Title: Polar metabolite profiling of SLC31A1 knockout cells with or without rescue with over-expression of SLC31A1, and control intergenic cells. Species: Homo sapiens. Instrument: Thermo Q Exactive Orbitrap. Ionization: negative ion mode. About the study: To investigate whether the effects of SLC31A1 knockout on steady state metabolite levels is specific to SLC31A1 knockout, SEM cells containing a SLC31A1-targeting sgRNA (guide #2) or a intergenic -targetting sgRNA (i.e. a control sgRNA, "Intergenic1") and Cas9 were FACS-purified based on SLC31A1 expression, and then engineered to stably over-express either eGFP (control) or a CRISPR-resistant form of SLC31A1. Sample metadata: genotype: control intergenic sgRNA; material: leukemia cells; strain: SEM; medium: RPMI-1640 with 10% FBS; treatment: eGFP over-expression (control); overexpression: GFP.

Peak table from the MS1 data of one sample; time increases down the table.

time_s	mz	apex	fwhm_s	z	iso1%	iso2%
773	107.995	2.8e5	13	-	-	-
776	76.970	2.7e6	153	-	-	-
776	105.019	1.8e6	7	-	-	-
776	337.041	1.2e6	11	1	14	-
779	295.031	1.2e6	11	-	-	-
779	96.977	1.1e6	5	-	-	-
781	512.955	1.6e6	15	1	19	-
783	189.004	1.7e6	13	1	8	-
783	245.039	7.7e5	526	-	-	-
783	545.951	5.7e5	15	-	-	-
783	117.019	4.0e5	7	-	-	-
783	138.965	3.5e5	20	-	-	-
783	116.978	2.8e5	10	-	-	-
784	544.955	8.0e5	15	-	-	-
784	442.017	3.1e5	15	1	16	-
785	265.020	6.6e5	13	1	12	-
786	118.987	4.7e5	23	-	-	-
786	72.993	3.7e5	26	-	-	-
786	565.933	3.5e5	14	-	-	-
786	163.113	2.7e5	389	-	-	-
787	95.980	1.4e6	10	-	-	-
787	271.473	1.1e6	13	2	22	-
787	96.977	9.7e5	13	-	-	-
787	579.027	4.7e5	13	1	19	-
787	100.934	4.3e5	21	-	-	-
787	116.979	3.2e5	11	-	-	-
789	105.019	2.1e6	13	-	-	-
789	247.009	2.1e6	11	1	10	2
789	256.955	6.3e5	17	1	10	-
789	172.918	4.6e5	20	-	-	-
791	101.024	8.9e5	26	-	-	-
791	129.039	7.5e5	160	-	-	-
791	116.987	2.7e5	13	-	-	-
797	96.977	9.3e5	10	-	-	-
798	313.998	4.4e5	14	1	16	8
799	172.958	2.2e6	75	-	-	-
800	367.032	4.0e5	11	-	-	-
801	240.054	3.3e5	10	-	-	-
804	231.014	7.3e5	11	-	-	-
804	163.025	4.3e5	16	-	-	-
